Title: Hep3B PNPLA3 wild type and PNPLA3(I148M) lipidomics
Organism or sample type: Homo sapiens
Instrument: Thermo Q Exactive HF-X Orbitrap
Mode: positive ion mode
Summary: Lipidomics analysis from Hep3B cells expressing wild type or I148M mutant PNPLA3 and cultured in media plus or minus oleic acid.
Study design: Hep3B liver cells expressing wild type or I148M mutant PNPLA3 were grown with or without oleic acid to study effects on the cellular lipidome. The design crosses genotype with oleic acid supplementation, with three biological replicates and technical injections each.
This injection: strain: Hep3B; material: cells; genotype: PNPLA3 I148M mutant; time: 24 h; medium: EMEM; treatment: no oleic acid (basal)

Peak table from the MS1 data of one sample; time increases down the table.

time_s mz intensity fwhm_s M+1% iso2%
1257 1742.5381 1.2e6 12 132 94
1257 222.7002 1.1e6 4 - -
1257 873.7920 8.4e5 4 - -
1257 1781.5556 6.7e5 5 - -
1257 420.3181 6.5e5 11 - -
1258 589.5189 2.2e6 5 - -
1258 1589.4154 1.7e6 9 92 89
1258 963.9054 1.6e6 22 - -
1258 217.1045 1.2e6 12 - -
1258 672.5257 7.0e5 13 - -
1259 1563.4013 4.8e6 5 107 67
1259 216.1962 1.4e6 5 - -
1259 707.6046 1.3e6 13 - -
1259 1569.3617 1.1e6 7 - -
1259 537.5348 1.0e6 19 - -
1259 688.5201 8.8e5 7 - -
1260 563.5029 4.9e6 5 40 -
1260 857.4167 3.8e6 5 - -
1260 872.2815 3.6e6 5 - -
1260 858.4072 2.4e6 5 - -
1260 873.2960 2.2e6 5 - -
1260 1415.2350 2.1e6 5 106 -
1260 1716.5227 2.1e6 5 142 -
1260 556.4415 1.3e6 22 - -
1260 512.4154 1.2e6 19 - -
1260 216.4471 9.7e5 5 - -
1260 686.6575 8.6e5 7 - -
1261 1537.3848 2.8e6 5 98 63
1261 845.9317 2.1e6 4 - -
1261 831.7295 1.9e6 4 - -
1261 1690.5089 1.6e6 5 156 -
1261 1853.6449 1.0e6 5 154 77
1261 209.6979 8.1e5 4 - -
1262 894.8102 7.1e6 5 61 -
1262 1659.5379 5.4e6 4 121 68
1262 859.7149 4.3e6 5 58 24
1262 1828.6351 2.1e6 12 - -
1262 1011.8311 1.2e6 6 - -
1262 1052.9166 9.8e5 7 - -
1262 914.8891 8.3e5 4 - -
1262 832.7201 7.2e5 4 - -
1263 537.4872 3.5e6 5 30 -
1263 957.7880 1.7e6 5 - -
1263 338.3413 1.2e6 20 - -
1263 1000.8983 1.0e6 15 - -
1263 313.1430 8.2e5 16 - -
1264 985.8189 6.9e6 6 74 33
1264 1036.8905 2.3e6 4 73 -
1264 680.4801 1.0e6 19 - -
1264 1059.9138 9.2e5 4 - -
1264 1051.9149 8.8e5 14 - -
1264 271.1513 8.0e5 10 - -
1264 679.6343 6.7e5 7 - -
1264 971.9446 6.4e5 4 - -
1264 1032.8938 5.3e6 7 90 35
1264 1009.8879 3.1e6 8 - -
1264 1001.7919 2.3e6 5 101 47
1264 721.5886 1.1e6 7 - -
1264 504.0410 1.0e6 10 - -
1264 663.6391 8.6e5 17 - -
1264 234.0970 7.5e5 17 - -
1265 1441.2489 4.3e6 4 112 -
1265 1467.2646 3.8e6 4 122 58
1265 1010.8730 3.2e6 4 71 -
1265 994.8791 3.2e6 6 90 82
1265 702.6504 2.7e6 205 - -
1265 681.5821 1.1e6 8 - -
1265 653.5487 1.0e6 4 - -
1265 565.5664 1.0e6 4 - -
1265 726.6904 1.0e6 17 - -
1265 246.2424 7.9e5 9 - -
1265 723.5100 7.3e5 8 - -
1266 975.7767 3.7e6 4 66 32
1266 1417.2481 1.6e6 4 115 -
1266 1893.6744 1.0e6 5 - -
1266 1604.4340 9.4e5 4 - -
1266 204.0977 8.5e5 7 - -
1266 708.6081 8.0e5 8 - -
1266 273.1845 7.3e5 7 - -
1267 986.8740 5.1e6 4 67 -
1267 951.7757 4.1e6 5 92 22
1267 1867.6644 2.5e6 3 154 -
1267 972.8926 1.7e6 4 - -
1267 1629.4466 1.5e6 4 - -
1267 704.6301 1.4e6 23 - -
1267 1631.4532 9.6e5 4 - -
1267 946.2817 8.3e5 4 - -
1267 693.6367 7.4e5 4 - -
1268 1841.6482 3.0e6 3 138 -
1268 897.9225 2.3e6 3 - -
1268 419.3151 2.0e6 24 - -
1268 732.5496 1.2e6 7 - -
1268 644.4939 9.1e5 17 - -
1270 946.8746 3.7e6 5 57 -
1270 1796.5790 3.7e6 4 171 96
1270 945.8608 3.4e6 5 - -
1270 912.8386 2.9e6 4 - -
1270 226.2035 2.4e6 5 - -
1270 913.8532 2.4e6 3 - -
1270 226.2100 1.6e6 5 - -
1270 226.4545 1.4e6 5 - -
1270 701.5827 1.3e6 5 - -
1271 1771.5734 4.1e6 5 72 -
1271 1815.6339 3.9e6 4 131 -
1271 226.4607 1.5e6 5 - -
1271 214.4782 3.8e6 9 - -
1271 1790.6162 3.5e6 4 - -
1272 899.7444 6.4e6 6 50 22
1272 1744.5582 5.9e6 4 128 66
1272 214.4813 3.8e6 12 - -
1272 219.7063 3.0e6 7 - -
1272 921.8649 2.9e6 4 - -
1272 878.3352 2.7e6 5 - -
1272 219.9508 2.0e6 4 - -
1272 219.9569 1.9e6 4 - -
1273 219.6997 3.7e6 5 - -
1273 872.2398 2.6e6 4 - -
1274 871.2480 5.0e6 4 - -
1274 886.4858 4.6e6 4 - -
1275 1719.5423 5.6e6 4 70 -
1275 845.5647 3.8e6 5 - -
1275 860.1309 3.3e6 5 80 -
1275 302.7941 1.6e6 12 - -
1275 213.4472 1.3e6 5 - -
1276 1692.5175 4.9e6 4 117 76
1276 1475.3674 4.2e6 5 121 -
1276 213.1960 2.7e6 5 - -
1276 213.2023 2.4e6 5 - -
1276 213.4527 1.2e6 5 - -
1277 607.5658 3.3e6 5 48 -
1277 994.8787 2.9e6 6 61 -
1277 846.5560 2.2e6 5 - -
1277 760.6723 9.8e5 18 - -
1278 1315.2023 7.0e6 7 108 48
1278 1237.1555 5.5e6 5 97 49
1278 640.6030 3.1e6 9 - -
1278 1449.3569 2.7e6 3 95 -
1278 1527.4001 2.5e6 10 111 -
1278 540.4471 1.1e6 226 - -
1278 701.5827 8.5e5 5 - -
1278 302.7890 7.0e5 7 - -
1279 1860.7267 4.6e6 5 53 -
1279 1834.7125 2.7e6 5 96 -
1279 1859.7233 2.4e6 4 - -
1279 671.5737 2.2e6 5 47 -
1279 916.8321 1.4e6 4 - -
1279 604.5376 1.2e6 5 - -
1279 537.5350 1.1e6 12 - -
1279 1269.1303 9.7e5 4 - -
1279 219.2106 9.7e5 4 - -
1279 420.3183 8.5e5 19 - -
1279 824.7686 7.5e5 18 62 -
1279 367.2847 7.3e5 5 - -
1279 968.8635 6.5e6 6 78 -
1279 1807.6935 5.7e6 4 135 95
1279 697.5897 4.9e6 5 55 -
1279 614.5869 4.1e6 4 30 -
1279 243.2107 3.4e6 5 - -
1279 257.2262 2.4e6 5 - -
1279 287.2732 2.1e6 5 - -
1279 259.2418 2.0e6 5 - -
1279 680.4807 1.9e6 24 37 -
1279 215.1792 1.8e6 5 - -
1279 1885.7439 1.8e6 5 184 -
1279 273.2574 1.6e6 6 - -
1279 233.2262 1.2e6 5 - -
1279 850.7845 1.2e6 36 - -
1279 1938.7754 1.1e6 4 - -
1279 1005.8580 1.1e6 21 - -
1279 203.1793 1.0e6 5 - -
1279 313.2886 9.8e5 3 - -
1279 663.6385 9.8e5 20 - -
1279 256.2632 9.2e5 18 - -
1280 954.8470 3.6e6 5 52 -
1280 744.6647 2.9e6 5 - -
1280 1294.1423 1.2e6 4 - -
1280 713.5620 1.1e6 6 71 -
1280 229.1950 1.0e6 5 - -
1280 273.1846 9.5e5 20 - -
1280 247.2419 9.2e5 5 - -
1280 367.3357 8.7e5 12 - -
1280 1020.8963 7.6e5 7 - -
1280 509.4745 5.7e5 5 - -
1281 1367.2347 6.4e6 6 103 54
1281 987.8330 1.9e6 7 75 -
1281 383.3306 1.8e6 5 - -
1281 669.6261 1.4e6 7 - -
1281 949.8177 1.1e6 5 76 -
1281 1542.4217 9.0e5 7 - -
1281 645.5813 8.2e5 4 - -
1281 403.2324 6.7e5 18 - -
1282 1032.8942 4.9e6 5 92 -
1282 890.8172 3.0e6 5 67 -
1282 935.8026 2.6e6 8 79 -
1282 977.7931 8.1e5 5 94 -
1282 927.0428 8.1e5 5 - -
1282 902.8180 7.6e5 17 - -
1282 371.3155 5.0e5 14 - -
1283 723.6016 6.5e6 15 54 18
1283 1393.2495 3.7e6 5 100 63
1283 961.8186 2.9e6 5 76 -
1283 1419.2661 2.8e6 4 103 65
1283 967.8791 2.0e6 28 - -
1283 939.7778 2.0e6 5 80 33
1283 614.4835 1.5e6 226 - -
1283 739.5760 1.2e6 12 - -
1283 747.6626 1.1e6 12 - -
1283 617.5501 9.9e5 5 - -
1283 1619.4605 9.4e5 4 114 -
1283 951.7750 8.6e5 6 - -
1283 743.6781 6.0e5 9 - -
1283 674.6193 5.4e5 10 - -
1283 205.0747 5.3e5 16 - -
1283 790.5885 5.1e5 9 - -
1284 942.8481 5.5e6 4 69 -
1284 862.8215 2.6e6 5 59 -
1284 974.8721 2.6e6 5 56 -
1284 1567.4313 1.1e6 6 124 88
1284 271.1514 8.3e5 20 - -
1284 637.6235 7.9e5 13 - -
1284 1011.8378 7.5e5 4 - -
1284 589.5551 6.1e5 4 - -
1284 1832.6670 5.5e5 8 90 -
1285 619.5657 5.1e6 6 46 13
1285 864.7992 2.2e6 5 74 -
1285 1793.6446 1.6e6 4 112 63
1285 1027.9117 1.1e6 21 65 -
1285 717.6130 1.0e6 12 - -
1285 1541.4174 7.8e5 7 - -
1285 226.9513 5.7e5 15 - -
1286 948.8572 6.7e6 5 69 22
1286 913.7615 5.3e6 5 74 29
1286 591.5345 4.6e6 7 45 -
1286 1767.6338 2.8e6 4 117 85
1286 563.5390 2.2e6 5 36 -
1286 935.8817 1.3e6 4 - -
1286 234.0970 8.9e5 11 - -
1286 851.7884 7.7e5 16 - -
1286 223.2040 7.1e5 5 - -
1286 740.5793 6.7e5 9 - -
1286 408.3681 5.9e5 18 - -
1286 223.4550 5.0e5 4 - -
1287 703.6256 6.3e6 61 27 -
1287 1034.9096 6.1e6 11 85 38
1287 836.8058 4.3e6 5 51 -
1287 885.0866 1.6e6 4 - -
1287 900.6798 1.5e6 4 - -
1287 1060.9257 1.4e6 11 - -
1287 1303.2017 1.2e6 8 94 -
1287 886.0744 1.1e6 4 - -
1287 901.6964 1.0e6 4 - -
1287 512.3003 7.6e5 22 - -
1288 593.5498 7.0e6 6 45 7
1288 1741.6186 2.1e6 4 126 61
1288 1329.2194 1.3e6 9 114 57
1288 760.5828 9.5e5 13 - -
1288 739.7025 6.6e5 16 - -
1288 1058.9114 5.2e5 4 - -
1288 1079.9456 5.2e5 6 - -
1288 565.5185 5.7e6 5 40 10
1288 922.8417 3.9e6 4 69 19
1288 887.7466 3.8e6 5 64 21
1288 1265.1874 3.1e6 4 - -
1288 1716.6033 1.8e6 4 71 -
1288 1013.8486 9.8e5 6 59 -
1288 1267.1994 9.7e5 4 - -
1288 1503.4017 9.7e5 4 135 -
1288 860.3933 7.9e5 4 - -
1289 654.6179 4.4e6 4 43 -
1289 970.8782 3.9e6 19 78 -
1289 996.8938 1.9e6 12 58 -
1289 756.6643 1.4e6 4 54 -
1289 1318.2213 1.2e6 4 - -
1289 1061.9292 1.1e6 7 66 -
1289 859.4015 1.0e6 4 - -
1289 504.0407 8.5e5 17 - -
1289 216.7003 5.0e5 4 - -
1290 1593.4484 4.2e6 4 113 62
1290 810.7902 1.9e6 4 54 -
1290 1446.2842 1.2e6 4 - -
1290 746.5634 9.1e5 22 - -
1291 765.5934 3.5e6 7 44 -
1292 257.2262 3.5e6 6 19 -
1292 215.1794 3.2e6 5 - -
1292 259.2419 3.0e6 5 - -
1292 287.2731 2.7e6 6 24 -
1292 1476.2415 2.4e6 5 - -
1292 229.1949 2.3e6 5 - -
1292 800.6894 2.2e6 5 55 -
1292 247.2418 1.9e6 5 - -
1292 233.2262 1.9e6 5 - -
1292 217.1949 1.6e6 5 - -
1292 219.2105 1.6e6 6 - -
1292 273.2574 1.5e6 5 - -
1292 383.3303 1.4e6 5 - -
1292 738.7584 1.3e6 5 - -
1292 367.2844 1.3e6 5 - -
1292 371.4355 1.1e6 5 - -
1292 313.2888 1.0e6 5 - -
1292 786.7105 8.6e5 5 - -
1292 681.5954 6.9e5 20 - -
1292 998.8988 6.7e5 12 - -
1292 384.3468 5.3e5 15 - -
1293 727.6379 5.2e6 5 55 -
1293 243.2107 4.2e6 5 - -
1293 1477.2534 3.5e6 5 49 -
1293 1685.5121 2.2e6 5 108 81
1293 1407.2643 2.1e6 5 105 87
1293 203.1793 1.8e6 5 - -
1293 201.1636 1.6e6 5 - -
1293 391.2837 1.5e6 20 - -
1293 261.2575 1.2e6 5 - -
1293 313.1431 1.2e6 30 - -
1293 327.3042 8.9e5 4 - -
1293 299.2732 8.4e5 5 - -
1293 205.1949 8.3e5 5 - -
1293 527.4345 6.4e5 14 - -
1294 659.5968 3.5e6 6 40 -
1294 963.8340 2.0e6 6 59 -
1294 246.1010 8.1e5 21 - -
1294 1014.9055 8.0e5 4 - -
1294 350.3260 5.8e5 19 - -
1295 953.7922 4.8e6 5 60 29
1295 1355.2341 2.9e6 4 89 60
1295 924.5874 1.7e6 5 62 -
1295 941.2513 1.5e6 5 70 -
1295 1395.2661 1.2e6 4 - -
1295 979.8047 8.9e5 9 - -
1295 716.5516 6.0e5 4 - -
1295 688.5208 5.9e5 18 - -
1296 988.8890 5.0e6 5 77 25
1296 1633.4801 4.1e6 4 99 67
1296 631.5649 3.6e6 5 51 -
1296 1847.6941 3.3e6 6 138 94
1296 684.6112 2.4e6 52 - -
1296 775.6367 1.6e6 4 - -
1296 974.9082 1.5e6 5 - -
1296 482.4049 1.4e6 254 - -
1296 706.6478 1.0e6 5 - -
1296 233.2116 8.8e5 5 - -
1296 732.5489 8.5e5 23 - -
1296 639.5813 1.1e6 28 - -
1296 672.5256 8.2e5 20 - -
1296 1873.7091 8.0e5 4 170 -
1296 233.2180 7.0e5 5 - -
1296 688.6342 6.7e5 19 - -
1297 1827.6387 1.7e6 4 - -
1297 908.9605 1.4e6 5 - -
1297 1018.9746 1.3e6 4 - -
1297 394.3526 7.3e5 207 - -
1298 914.8835 4.5e6 4 - -
1298 948.8943 4.2e6 5 64 -
1298 1800.6145 3.0e6 4 117 -
1298 915.8992 2.6e6 4 - -
1298 226.7144 1.5e6 5 - -
1298 658.5092 1.3e6 30 - -
1298 226.9584 1.1e6 5 - -
1298 537.5349 7.5e5 12 - -
1298 290.2687 7.2e5 17 - -
1298 424.3630 6.7e5 6 - -
1299 577.5188 6.0e6 5 40 -
1299 898.9155 3.6e6 6 - -
1299 666.6574 2.4e6 60 - -
1299 666.6006 2.1e6 19 - -
1299 226.7076 1.9e6 5 - -
1299 628.4993 9.3e5 58 - -
1299 226.9649 9.3e5 4 - -
1299 716.6308 7.0e5 13 - -
1300 1775.6074 3.4e6 4 - -
1300 747.6607 1.1e6 6 - -
1300 384.3254 1.1e6 20 - -
1300 701.6546 9.6e5 8 - -
1300 218.2113 8.4e5 59 - -
1300 645.6289 7.5e5 14 - -
1301 901.7621 6.4e6 4 57 26
1301 873.2421 5.2e6 4 - -
1301 888.5260 4.8e6 4 66 -
1301 874.2294 2.9e6 4 - -
1301 220.2104 1.5e6 4 - -
1301 679.6338 1.1e6 10 - -
1301 556.4416 1.0e6 224 - -
1301 644.4941 9.5e5 119 - -
1302 1010.9110 4.9e6 6 81 -
1302 551.5030 4.2e6 5 52 -
1302 922.8751 3.8e6 5 65 -
1302 214.4776 2.3e6 13 - -
1302 220.2039 1.6e6 4 - -
1302 220.4549 9.4e5 4 - -
1302 1022.9079 6.9e5 7 - -
1302 246.2426 5.7e5 12 - -
1303 1339.2806 2.6e6 4 - -
1303 468.3892 1.0e6 26 - -
1303 758.6804 4.5e6 5 - -
1303 1300.2630 4.4e6 4 93 42
1303 383.3671 3.9e6 4 35 -
1303 759.6800 3.7e6 5 - -
1303 1317.2973 3.5e6 5 - -
1303 1352.2924 2.7e6 8 - -
1303 1331.2264 2.3e6 4 128 -
1303 1531.4332 1.9e6 4 120 -
